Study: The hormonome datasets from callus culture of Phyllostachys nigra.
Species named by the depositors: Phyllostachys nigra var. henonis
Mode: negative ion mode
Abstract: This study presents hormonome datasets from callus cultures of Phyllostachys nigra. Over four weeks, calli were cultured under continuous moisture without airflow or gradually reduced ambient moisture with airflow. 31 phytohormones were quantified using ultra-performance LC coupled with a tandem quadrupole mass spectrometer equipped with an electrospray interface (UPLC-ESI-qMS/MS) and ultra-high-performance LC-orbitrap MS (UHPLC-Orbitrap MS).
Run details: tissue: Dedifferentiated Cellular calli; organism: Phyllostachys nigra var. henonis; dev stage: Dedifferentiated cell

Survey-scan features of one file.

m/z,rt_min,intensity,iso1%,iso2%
291.008,6.06,1.5e3,-,-
289.049,6.08,1.7e3,-,-
289.112,6.10,3.3e3,-,-
291.091,6.11,1.6e5,-,-
289.024,6.12,1.5e3,-,-
289.166,6.15,1.1e6,-,-
291.172,6.15,1.9e4,-,-
289.149,6.26,1.7e3,-,-
290.988,6.26,1.6e3,-,-
291.165,6.33,5.3e3,-,-
289.113,6.35,4.0e5,-,-
291.063,6.35,4.4e3,-,-
291.117,6.36,5.9e3,-,-
291.181,6.39,5.2e4,-,-
289.075,6.39,1.1e4,-,-
291.108,6.41,6.0e4,-,-
289.120,6.41,3.3e4,-,-
291.091,6.44,6.4e5,-,-
289.166,6.45,7.4e5,-,-
289.130,6.47,1.4e5,-,-
289.179,6.51,1.7e3,-,-
291.123,6.52,2.2e3,-,-
289.104,6.54,4.4e3,-,-
289.166,6.62,5.3e5,-,-
291.172,6.62,1.0e4,-,-
291.182,6.68,4.3e4,-,-
289.104,6.68,5.5e3,-,-
289.153,6.68,2.0e3,-,-
291.036,6.70,1.4e3,-,-
290.988,6.71,1.9e3,-,-
291.125,6.78,2.2e3,-,-
290.988,6.79,2.0e3,-,-
291.135,6.81,1.1e4,-,-
291.161,6.82,2.9e3,-,-
289.120,6.84,2.4e4,-,-
289.112,6.84,5.1e3,-,-
291.096,6.86,7.7e5,-,-
289.084,6.88,3.4e4,-,-
291.063,6.89,3.1e4,-,-
291.128,6.92,2.2e3,-,-
289.104,6.93,7.4e3,-,-
289.049,6.96,2.5e3,-,-
291.072,7.01,5.0e3,-,-
291.171,7.02,1.2e4,-,-
289.166,7.03,7.0e5,-,-
291.007,7.08,1.1e3,-,-
289.092,7.09,5.4e5,-,-
289.049,7.12,1.9e3,-,-
291.091,7.16,1.2e5,-,-
289.084,7.16,2.8e4,-,-
289.113,7.16,3.5e3,-,-
291.181,7.19,4.4e4,-,-
291.145,7.21,2.2e5,-,-
289.157,7.22,7.5e4,-,-
289.130,7.24,1.6e5,-,-
291.171,7.25,2.0e4,-,-
289.166,7.25,1.2e6,-,-
291.099,7.25,4.0e4,-,-
291.052,7.28,3.0e3,-,-
289.062,7.29,3.1e4,-,-
289.103,7.29,5.2e3,-,-
291.008,7.34,1.1e3,-,-
289.083,7.34,3.1e4,-,-
291.074,7.34,3.7e3,-,-
291.197,7.35,2.3e3,-,-
289.120,7.36,1.0e4,-,-
289.012,7.36,7.2e3,-,-
291.052,7.38,2.1e3,-,-
289.112,7.39,2.4e3,-,-
291.135,7.41,1.2e4,-,-
290.988,7.42,1.6e3,-,-
289.049,7.45,2.0e3,-,-
289.180,7.46,1.1e3,-,-
291.124,7.46,1.2e3,-,-
137.052,7.53,3.1e3,-,-
136.999,7.54,7.9e2,-,-
137.049,7.55,3.3e3,-,-
137.097,7.55,7.4e2,-,-
140.994,7.56,5.5e2,-,-
141.002,7.58,5.9e2,-,-
136.991,7.60,2.8e3,-,-
137.004,7.60,1.8e3,-,-
140.986,7.61,4.6e4,-,-
136.999,7.61,9.0e2,-,-
141.017,7.63,4.5e4,-,-
137.036,7.64,3.5e3,-,-
137.020,7.65,1.3e4,-,-
141.031,7.68,3.3e3,-,-
136.991,7.76,2.9e3,-,-
140.986,7.78,4.4e4,-,-
141.019,7.79,2.1e4,-,-
137.024,7.79,1.6e5,-,-
137.044,7.82,1.3e3,-,-
137.097,7.82,8.5e2,-,-
137.029,7.83,1.2e3,-,-
140.986,7.84,4.5e4,-,-
136.991,7.88,2.7e3,-,-
137.020,7.88,1.6e3,-,-
140.986,7.89,4.6e4,-,-
137.044,7.90,1.1e3,-,-
136.974,7.93,1.2e3,-,-
137.097,7.93,4.5e2,-,-
136.992,7.95,3.3e3,-,-
141.056,7.98,2.7e4,-,-
136.999,7.98,1.1e3,-,-
137.061,8.00,9.0e3,-,-
141.050,8.00,2.1e5,-,-
141.045,8.04,8.7e2,-,-
137.024,8.08,1.8e5,-,-
140.986,8.14,4.9e4,-,-
137.036,8.15,2.9e3,-,-
141.092,8.16,1.3e4,-,-
137.036,8.18,3.2e3,-,-
140.986,8.18,5.1e4,-,-
137.061,8.21,3.7e3,-,-
136.999,8.22,1.2e3,-,-
140.986,8.22,4.7e4,-,-
137.097,8.23,2.1e3,-,-
137.044,8.25,1.3e3,-,-
140.994,8.28,6.3e2,-,-
141.056,8.36,2.2e4,-,-
140.986,8.37,3.5e4,-,-
136.991,8.37,2.5e3,-,-
137.097,8.40,5.1e2,-,-
140.986,8.41,4.3e4,-,-
137.036,8.41,2.9e3,-,-
137.049,8.42,1.8e3,-,-
136.991,8.43,2.6e3,-,-
137.052,8.43,1.2e3,-,-
141.050,8.44,3.7e3,-,-
141.067,8.49,1.0e3,-,-
137.036,8.52,3.8e3,-,-
140.986,8.53,4.3e4,-,-
140.986,8.56,4.9e4,-,-
137.044,8.58,1.4e3,-,-
141.092,8.58,2.0e4,-,-
137.004,8.61,1.2e3,-,-
140.986,8.63,4.5e4,-,-
136.992,8.67,2.5e3,-,-
141.050,8.68,2.3e3,-,-
136.999,8.69,1.4e3,-,-
347.007,8.75,1.7e3,-,-
349.115,8.75,1.0e4,-,-
347.147,8.76,1.1e4,-,-
347.055,8.76,1.8e3,-,-
349.133,8.79,9.3e3,-,-
347.172,8.79,1.9e5,-,-
349.105,8.80,2.5e4,-,-
349.178,8.81,2.4e4,-,-
349.223,8.81,1.3e4,-,-
347.079,8.84,2.4e3,-,-
349.151,8.85,3.2e5,-,-
347.199,8.91,1.7e3,-,-
347.078,8.96,3.2e3,-,-
349.210,9.01,2.3e3,-,-
347.190,9.01,1.8e4,-,-
347.099,9.02,8.4e3,-,-
347.155,9.04,1.1e4,-,-
349.163,9.04,1.5e6,-,-
347.227,9.06,2.4e3,-,-
349.223,9.09,2.2e4,-,-
347.117,9.11,1.3e4,-,-
347.007,9.13,1.8e3,-,-
347.079,9.16,1.8e3,-,-
349.214,9.17,1.4e3,-,-
347.146,9.18,5.7e3,-,-
349.094,9.20,3.0e5,-,-
349.187,9.23,2.3e5,-,-
349.051,9.26,1.8e3,-,-
346.962,9.26,6.2e3,-,-
349.070,9.30,1.7e3,-,-
346.995,9.32,7.8e4,-,-
347.198,9.35,3.4e3,-,-
347.126,9.38,2.2e5,-,-
347.135,9.40,4.4e5,-,-
349.187,9.42,2.9e5,-,-
347.099,9.43,4.4e3,-,-
347.078,9.47,1.4e4,-,-
179.056,9.57,4.3e3,-,-
174.122,9.61,7.5e2,-,-
179.088,9.62,5.9e4,-,-
173.995,9.68,5.5e2,-,-
179.119,9.71,1.7e4,-,-
174.049,9.71,1.5e3,-,-
179.091,9.73,2.9e3,-,-
179.108,9.74,2.2e3,-,-
179.083,9.78,1.3e3,-,-
174.085,9.82,1.2e5,-,-
179.014,9.84,2.2e4,-,-
174.122,9.88,6.6e3,-,-
179.056,9.90,5.8e3,-,-
174.097,9.96,1.6e3,-,-
179.083,10.02,1.4e3,-,-
174.097,10.03,8.9e2,-,-
179.035,10.06,1.5e5,-,-
179.048,10.10,5.9e4,-,-
174.020,10.14,1.8e3,-,-
179.010,10.17,9.0e3,-,-
179.002,10.19,7.0e3,-,-
179.119,10.27,5.0e4,-,-
174.049,10.28,1.4e3,-,-
174.097,10.29,2.2e3,-,-
174.122,10.37,5.7e3,-,-
179.072,10.42,4.5e4,-,-
174.020,10.43,2.0e3,-,-
179.078,10.53,1.7e3,-,-
174.077,10.56,7.1e2,-,-
179.113,10.56,1.1e3,-,-
179.088,10.59,6.4e5,-,-
174.085,10.62,6.4e4,-,-
179.080,10.63,3.2e3,-,-
174.041,10.66,2.2e3,-,-
174.110,10.68,1.3e3,-,-
174.056,10.70,1.6e4,-,-
179.108,10.78,1.8e3,-,-
179.084,10.78,9.2e2,-,-
174.077,10.82,6.4e2,-,-
174.110,10.97,2.3e3,-,-
179.061,10.98,1.4e3,-,-
179.072,11.01,4.4e5,-,-
174.122,11.03,1.6e4,-,-
179.063,11.03,3.3e3,-,-
179.082,11.10,1.1e3,-,-
174.078,11.17,3.4e3,-,-
174.092,11.20,5.9e2,-,-
179.071,11.20,4.1e5,-,-
179.061,11.24,8.1e2,-,-
179.082,11.25,2.2e3,-,-
174.091,11.29,7.8e2,-,-
174.049,11.36,1.4e3,-,-
179.035,11.37,1.3e6,-,-
179.063,11.39,1.9e3,-,-
179.045,11.40,7.2e3,-,-
178.994,11.40,4.4e3,-,-
179.045,11.40,4.0e3,-,-
178.999,11.40,4.0e3,-,-
174.077,11.45,1.1e3,-,-
179.108,11.47,1.6e3,-,-
269.060,11.53,1.8e3,-,-
269.115,11.59,1.3e3,-,-
269.151,11.63,1.6e3,-,-
263.093,11.64,3.0e4,-,-
269.115,11.72,1.9e3,-,-
263.056,11.73,3.9e3,-,-
263.035,11.74,3.2e3,-,-
269.123,11.75,2.2e3,-,-
262.935,11.75,9.2e2,-,-
263.042,11.77,1.3e3,-,-
269.150,11.78,1.4e3,-,-
263.139,11.79,1.0e4,-,-
269.059,11.79,2.8e3,-,-
269.159,11.81,1.2e3,-,-
269.067,11.84,3.3e3,-,-
269.124,11.93,1.7e3,-,-
269.159,11.93,1.7e3,-,-
269.151,12.02,1.9e3,-,-
269.167,12.06,1.1e4,-,-
269.078,12.11,1.4e3,-,-
269.094,12.12,1.0e4,-,-
263.129,12.12,3.8e4,-,-
269.115,12.13,3.4e3,-,-
263.113,12.17,1.1e4,-,-
269.103,12.18,2.5e5,-,-
269.249,12.21,1.2e3,-,-
269.115,12.24,2.9e3,-,-
269.176,12.27,1.6e4,-,-
269.088,12.29,7.1e3,-,-
269.123,12.30,4.2e3,-,-
269.059,12.31,2.9e3,-,-
269.022,12.31,2.2e3,-,-
263.150,12.33,3.4e4,-,-
269.093,12.38,5.7e4,-,-
263.042,12.40,1.4e3,-,-
269.046,12.41,4.0e3,-,-
269.159,12.42,1.5e4,-,-
263.104,12.44,6.4e5,-,-
263.139,12.48,1.4e4,-,-
262.976,12.48,2.8e3,-,-
269.151,12.48,2.2e4,-,-
269.059,12.53,2.3e3,-,-
263.041,12.53,1.6e3,-,-
263.093,12.59,5.3e5,-,-
269.123,12.62,1.7e3,-,-
263.035,12.63,1.6e3,-,-
263.069,12.67,2.7e3,-,-
269.150,12.68,8.1e3,-,-
263.035,12.76,9.1e2,-,-
263.150,12.78,1.1e4,-,-
263.129,12.87,5.1e4,-,-
269.176,12.90,3.4e4,-,-
263.068,12.93,2.0e3,-,-
269.046,12.94,1.6e3,-,-
263.140,12.95,1.6e3,-,-
262.976,12.95,1.4e3,-,-
269.130,12.96,1.0e4,-,-
269.103,12.97,5.5e4,-,-
263.035,12.98,1.7e3,-,-
263.041,12.98,1.2e3,-,-
269.123,13.01,2.7e3,-,-
263.177,13.02,5.0e3,-,-
269.166,13.06,9.5e5,-,-
262.976,13.08,1.3e3,-,-
263.129,13.11,4.3e5,-,-
269.175,13.14,2.4e4,-,-
269.006,13.17,1.4e3,-,-
263.025,13.17,3.9e3,-,-
269.082,13.20,1.2e3,-,-
269.249,13.21,1.3e3,-,-
263.140,13.22,1.5e3,-,-
269.059,13.25,2.1e3,-,-
268.999,13.27,4.7e4,-,-
269.123,13.30,4.5e3,-,-
269.067,13.35,2.6e3,-,-
262.935,13.40,1.5e3,-,-
269.159,13.40,3.8e4,-,-
263.069,13.42,2.0e3,-,-
263.177,13.44,1.3e3,-,-
269.167,13.45,2.0e3,-,-
263.035,13.46,1.5e3,-,-
269.006,13.48,1.4e3,-,-
268.999,13.54,2.0e4,-,-
269.081,13.54,2.8e3,-,-
269.249,13.56,1.4e3,-,-
269.167,13.64,1.4e3,-,-
269.115,13.65,4.2e3,-,-
263.035,13.66,1.6e3,-,-
262.988,13.69,9.7e3,-,-
269.123,13.71,3.1e3,-,-
263.149,13.75,5.5e3,-,-
262.935,13.75,1.4e3,-,-
263.041,13.78,1.8e3,-,-
263.140,13.84,2.3e3,-,-
269.082,13.85,3.7e4,-,-
262.934,13.86,1.4e3,-,-
269.176,13.86,2.0e4,-,-
263.041,13.87,1.9e3,-,-
262.934,13.93,1.1e3,-,-
269.123,13.94,2.7e3,-,-
263.068,13.96,1.4e3,-,-
269.159,13.96,1.2e3,-,-
269.059,13.97,3.7e3,-,-
262.935,14.00,9.8e2,-,-
263.035,14.02,1.1e3,-,-
263.041,14.06,1.9e3,-,-
263.069,14.06,1.6e3,-,-
268.999,14.06,9.3e3,-,-
263.140,14.06,1.9e3,-,-
269.067,14.07,2.1e3,-,-
269.140,14.10,2.2e5,-,-
269.006,14.13,1.2e3,-,-
269.067,14.14,2.1e3,-,-
263.140,14.20,1.1e3,-,-
269.151,14.23,1.4e3,-,-
263.177,14.24,1.4e3,-,-
269.176,14.26,2.4e5,-,-
263.068,14.28,1.1e3,-,-
269.082,14.29,1.3e3,-,-
263.104,14.32,1.6e4,-,-
269.017,14.34,1.6e3,-,-
269.059,14.38,1.3e3,-,-
263.006,14.42,3.1e4,-,-
263.140,14.42,4.1e3,-,-
269.067,14.46,2.0e3,-,-
268.999,14.47,2.6e3,-,-
269.159,14.48,5.2e3,-,-
214.036,14.52,7.3e2,-,-
209.021,14.54,8.1e2,-,-
214.072,14.56,1.5e3,-,-
209.102,14.57,1.6e3,-,-
208.985,14.57,1.4e3,-,-
214.003,14.58,1.3e3,-,-
214.117,14.61,1.2e5,-,-
209.094,14.64,4.5e3,-,-
214.134,14.66,7.4e3,-,-
209.155,14.68,1.2e3,-,-
214.145,14.69,1.3e6,-,-
209.014,14.70,1.4e3,-,-
214.072,14.74,1.3e3,-,-
209.057,14.76,1.6e3,-,-
209.067,14.78,1.1e4,-,-
214.003,14.80,1.7e3,-,-
209.101,14.90,3.6e4,-,-
209.021,14.93,1.1e3,-,-
214.109,14.94,5.2e4,-,-
214.072,14.98,1.6e3,-,-
214.003,14.99,1.7e3,-,-
209.155,15.00,7.4e2,-,-
209.014,15.01,1.2e3,-,-
214.080,15.01,9.0e2,-,-
214.072,15.04,1.2e3,-,-
214.088,15.07,1.1e3,-,-
209.082,15.08,2.3e4,-,-
214.081,15.08,1.0e3,-,-
214.063,15.09,1.5e3,-,-
214.117,15.14,3.8e4,-,-
209.155,15.17,9.2e2,-,-
214.149,15.17,7.4e5,-,-
209.155,15.24,9.4e2,-,-
214.063,15.25,1.1e3,-,-
209.102,15.29,1.1e3,-,-
